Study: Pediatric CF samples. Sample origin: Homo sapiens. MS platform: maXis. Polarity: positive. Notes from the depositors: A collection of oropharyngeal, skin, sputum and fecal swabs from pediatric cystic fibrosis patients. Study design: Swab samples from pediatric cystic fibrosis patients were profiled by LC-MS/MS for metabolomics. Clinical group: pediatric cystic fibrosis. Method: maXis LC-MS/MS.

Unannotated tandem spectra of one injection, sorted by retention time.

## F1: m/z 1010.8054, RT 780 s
117.0771 = 71 | 175.1418 = 158 |
181.1961 = 97 | 183.2099 = 220 |
218.1208 = 80 | 227.1608 = 74 |
239.1486 = 73 | 246.2345 = 74 |
256.1478 = 77 | 263.1934 = 83 |
267.2178 = 95 | 276.0716 = 103 |
309.2773 = 999 | 310.2798 = 341 |
353.3043 = 97 | 365.1321 = 77 |
399.4656 = 72 | 441.3651 = 94 |
445.2304 = 347 | 505.3314 = 88 |
531.9026 = 83 | 675.4949 = 84 |
688.4398 = 79 | 707.4018 = 75 |
943.9435 = 73 | 1008.1412 = 141 |
1008.8151 = 117 | 1010.8126 = 581

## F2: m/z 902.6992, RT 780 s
203.1407 = 44 | 216.9211 = 45 |
226.9518 = 45 | 249.1790 = 57 |
283.2618 = 75 | 284.2627 = 61 |
309.2846 = 56 | 330.2888 = 74 |
337.1006 = 999 | 338.1057 = 88 |
339.1040 = 64 | 365.1357 = 47 |
585.4898 = 334 | 586.4869 = 164 |
607.4578 = 72 | 899.7491 = 87 |
900.7092 = 68 | 902.6990 = 228

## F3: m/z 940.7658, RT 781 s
283.2623 = 999 | 284.2646 = 173 |
937.7006 = 82 | 938.6234 = 49 |
940.7635 = 635

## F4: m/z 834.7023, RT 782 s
133.0812 = 41 | 177.1108 = 46 |
226.9498 = 52 | 283.2626 = 76 |
291.2677 = 61 | 309.2751 = 999 |
310.2812 = 169 | 311.2927 = 170 |
348.2383 = 43 | 635.4782 = 46 |
831.6928 = 57 | 832.0297 = 42 |
832.6816 = 44 | 834.7023 = 224

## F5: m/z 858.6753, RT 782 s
125.1006 = 80 | 144.0774 = 96 |
149.1217 = 88 | 161.1297 = 77 |
175.1362 = 71 | 201.1597 = 145 |
205.1598 = 72 | 217.1904 = 125 |
223.1716 = 70 | 233.1805 = 86 |
283.2599 = 176 | 284.2656 = 132 |
309.2797 = 80 | 317.2088 = 75 |
337.2505 = 71 | 409.2573 = 76 |
459.3105 = 85 | 496.3422 = 100 |
554.8699 = 80 | 607.4727 = 118 |
621.9386 = 97 | 768.1532 = 88 |
855.6230 = 200 | 855.7203 = 132 |
856.0790 = 357 | 856.6647 = 125 |
856.7203 = 135 | 858.6764 = 999

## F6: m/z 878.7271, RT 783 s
133.0814 = 48 | 309.2769 = 999 |
310.2803 = 213 | 311.2909 = 59 |
607.4687 = 127 | 878.7291 = 304

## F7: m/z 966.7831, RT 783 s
91.0483 = 45 | 133.0843 = 70 |
183.2067 = 69 | 309.2770 = 999 |
310.2797 = 235 | 335.2904 = 41 |
441.3646 = 63 | 767.5425 = 55 |
963.7184 = 40 | 964.7277 = 45 |
966.7838 = 637

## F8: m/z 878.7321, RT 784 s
177.1093 = 41 | 309.2771 = 999 |
310.2798 = 209 | 311.2898 = 57 |
337.1000 = 59 | 607.4692 = 90 |
878.7280 = 227

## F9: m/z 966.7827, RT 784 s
89.0652 = 46 | 111.1071 = 44 |
117.0849 = 44 | 133.0838 = 77 |
177.1067 = 44 | 183.2110 = 46 |
208.2078 = 43 | 216.9212 = 45 |
271.2597 = 49 | 309.2760 = 999 |
310.2796 = 353 | 315.2844 = 93 |
352.8938 = 43 | 353.3011 = 87 |
651.5567 = 45 | 963.7117 = 69 |
964.7172 = 55 | 966.7796 = 783

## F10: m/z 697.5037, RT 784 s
87.0408 = 91 | 99.0732 = 73 |
115.0705 = 73 | 117.0875 = 280 |
157.1163 = 91 | 175.1303 = 450 |
186.1253 = 109 | 197.1126 = 90 |
209.1457 = 66 | 233.1720 = 197 |
244.1668 = 108 | 291.2105 = 130 |
307.2618 = 999 | 308.2635 = 184 |
331.2008 = 68 | 367.2742 = 86 |
385.2263 = 71 | 389.2473 = 75 |
407.3008 = 79 | 447.2888 = 67 |
483.3529 = 76 | 500.3729 = 77 |
505.3267 = 89 | 563.3735 = 89 |
621.4174 = 105 | 627.4988 = 109 |
679.4559 = 109 | 695.5664 = 119

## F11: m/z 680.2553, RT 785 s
337.1033 = 441 | 338.1059 = 95 |
365.1339 = 999 | 366.1371 = 186

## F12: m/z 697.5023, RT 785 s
99.0765 = 90 | 115.0694 = 183 |
117.0869 = 327 | 118.0891 = 74 |
133.0818 = 85 | 159.1339 = 63 |
175.1291 = 379 | 186.1218 = 89 |
233.1723 = 259 | 244.1657 = 71 |
291.2152 = 128 | 307.2600 = 999 |
308.2628 = 154 | 331.2220 = 85 |
367.2735 = 90 | 389.2498 = 112 |
409.2712 = 79 | 425.3087 = 65 |
447.2928 = 116 | 496.3293 = 78 |
505.3312 = 107 | 562.5231 = 131 |
563.3774 = 101 | 621.4312 = 75 |
622.4197 = 65 | 628.4897 = 74 |
694.5652 = 72 | 695.5626 = 135

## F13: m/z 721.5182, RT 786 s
103.0376 = 95 | 147.1173 = 74 |
153.0900 = 75 | 184.0698 = 378 |
219.2103 = 73 | 233.1461 = 83 |
233.1727 = 72 | 273.0186 = 68 |
283.2598 = 225 | 307.2591 = 147 |
309.2825 = 145 | 402.2329 = 72 |
411.3685 = 118 | 435.2942 = 107 |
437.2973 = 78 | 439.3495 = 71 |
497.2698 = 232 | 525.3391 = 73 |
609.3827 = 86 | 609.4138 = 110 |
610.4045 = 232 | 653.5079 = 85 |
665.5155 = 122 | 675.4845 = 151 |
718.5963 = 70 | 719.5156 = 78 |
719.5630 = 226 | 721.5235 = 999

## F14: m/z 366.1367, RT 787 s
105.0311 = 999 | 123.0406 = 478 |
243.0983 = 445 | 251.1126 = 355 |
253.1197 = 379 | 262.8057 = 393 |
366.1358 = 919

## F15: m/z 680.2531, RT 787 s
337.1025 = 400 | 338.1074 = 90 |
365.1333 = 999 | 366.1368 = 191

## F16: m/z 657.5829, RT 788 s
307.2609 = 999 | 308.2669 = 240 |
310.2770 = 42

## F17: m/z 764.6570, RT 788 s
147.0709 = 59 | 157.1199 = 62 |
158.9635 = 98 | 184.0692 = 250 |
212.0410 = 59 | 218.9196 = 100 |
223.2391 = 58 | 226.9457 = 97 |
227.1974 = 90 | 273.1794 = 63 |
279.2235 = 78 | 283.2603 = 999 |
284.2590 = 319 | 305.2437 = 79 |
309.2738 = 161 | 347.2046 = 62 |
352.8983 = 72 | 390.2673 = 58 |
476.2935 = 60 | 479.3075 = 62 |
481.3260 = 104 | 483.3241 = 66 |
664.9576 = 59 | 706.1401 = 84 |
706.4778 = 124 | 761.5491 = 107 |
762.5879 = 184 | 764.6611 = 140

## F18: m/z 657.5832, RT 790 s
95.0831 = 100 | 226.9501 = 52 |
227.1988 = 48 | 229.1409 = 43 |
307.2605 = 999 | 308.2677 = 179 |
309.2650 = 84 | 338.1060 = 45 |
339.2880 = 54

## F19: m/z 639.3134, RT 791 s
93.0695 = 50 | 107.0800 = 83 |
123.0419 = 52 | 135.1106 = 77 |
175.1053 = 68 | 205.1889 = 46 |
216.9261 = 49 | 226.1425 = 57 |
227.1989 = 48 | 228.1252 = 54 |
247.2127 = 42 | 251.1537 = 67 |
307.2678 = 79 | 309.2747 = 150 |
325.1980 = 967 | 326.1990 = 229 |
327.3418 = 44 | 337.1021 = 999 |
338.1098 = 186 | 363.7389 = 45 |
365.1419 = 132 | 372.9502 = 42 |
503.0543 = 43 | 504.7624 = 48 |
601.4749 = 48 | 605.8253 = 43 |
636.5150 = 54 | 637.5179 = 126

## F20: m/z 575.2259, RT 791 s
233.0802 = 49 | 261.1080 = 661 |
262.1067 = 57 | 337.1012 = 999 |
338.1074 = 265 | 365.1347 = 561 |
366.1307 = 104

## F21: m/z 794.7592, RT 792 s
133.0837 = 301 | 159.1131 = 139 |
166.0830 = 141 | 177.1121 = 185 |
184.0696 = 706 | 226.9490 = 149 |
227.1974 = 199 | 265.1633 = 86 |
283.2662 = 138 | 291.2635 = 83 |
305.2470 = 135 | 306.2593 = 116 |
307.2619 = 999 | 308.2632 = 435 |
309.2763 = 321 | 311.2809 = 84 |
319.2161 = 83 | 331.2536 = 95 |
349.2733 = 81 | 351.2900 = 118 |
381.2281 = 84 | 421.2299 = 103 |
479.3384 = 87 | 538.5138 = 98 |
733.4866 = 95 | 791.5000 = 83 |
791.6777 = 144 | 792.5705 = 144

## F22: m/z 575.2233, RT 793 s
184.8838 = 61 | 233.0754 = 56 |
261.1065 = 344 | 262.1071 = 92 |
337.1018 = 999 | 338.1127 = 153 |
365.1354 = 337 | 366.1408 = 99

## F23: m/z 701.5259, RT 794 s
117.0870 = 364 | 133.0827 = 140 |
157.1182 = 327 | 175.1300 = 544 |
177.1108 = 142 | 186.1175 = 154 |
227.1989 = 205 | 233.1725 = 396 |
291.2173 = 147 | 305.2435 = 214 |
307.2602 = 427 | 308.2621 = 152 |
309.2732 = 240 | 339.2873 = 999 |
340.2914 = 275 | 364.2570 = 224 |
389.2437 = 177 | 409.2608 = 209 |
438.2843 = 214 | 447.2910 = 285 |
448.2946 = 145 | 505.3287 = 245 |
561.5271 = 142 | 562.5212 = 129 |
563.3809 = 278 | 621.4124 = 330 |
679.4547 = 168 | 701.5211 = 157

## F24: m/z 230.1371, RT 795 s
83.0547 = 90 | 90.0349 = 68 |
93.0380 = 60 | 104.0462 = 99 |
106.0470 = 78 | 107.0553 = 552 |
122.0914 = 61 | 123.0939 = 62 |
124.0840 = 999 | 124.1142 = 80 |
131.0560 = 139 | 132.0619 = 72 |
133.0592 = 58 | 146.0798 = 94 |
148.0819 = 273 | 149.0777 = 401 |
157.0608 = 58 | 158.0697 = 61 |
163.0668 = 65 | 170.0729 = 56 |
172.0992 = 81 | 180.0671 = 76 |
185.1077 = 74 | 189.1133 = 126 |
190.1151 = 60 | 215.0994 = 71 |
215.1246 = 56 | 230.1379 = 118

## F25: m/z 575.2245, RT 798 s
168.1039 = 44 | 177.1121 = 85 |
226.9533 = 42 | 261.1047 = 494 |
262.1108 = 64 | 337.1022 = 999 |
338.1034 = 291 | 365.1347 = 524 |
366.1358 = 96

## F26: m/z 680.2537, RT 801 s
337.1023 = 468 | 338.1039 = 96 |
365.1336 = 999 | 366.1371 = 202

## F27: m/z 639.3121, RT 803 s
133.0836 = 125 | 177.1086 = 41 |
325.1960 = 999 | 326.1975 = 147 |
337.1017 = 572 | 338.1058 = 86

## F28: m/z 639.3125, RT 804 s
102.0604 = 48 | 177.1055 = 42 |
309.2909 = 45 | 325.1964 = 999 |
326.2023 = 111 | 327.2087 = 62 |
337.1028 = 620 | 338.0950 = 54

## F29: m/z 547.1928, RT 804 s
233.0769 = 115 | 337.1026 = 999 |
338.1052 = 252

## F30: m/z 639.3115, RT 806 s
133.0812 = 49 | 177.1093 = 54 |
283.2778 = 54 | 307.2695 = 48 |
325.1958 = 999 | 326.2019 = 136 |
337.1020 = 570 | 338.1030 = 115
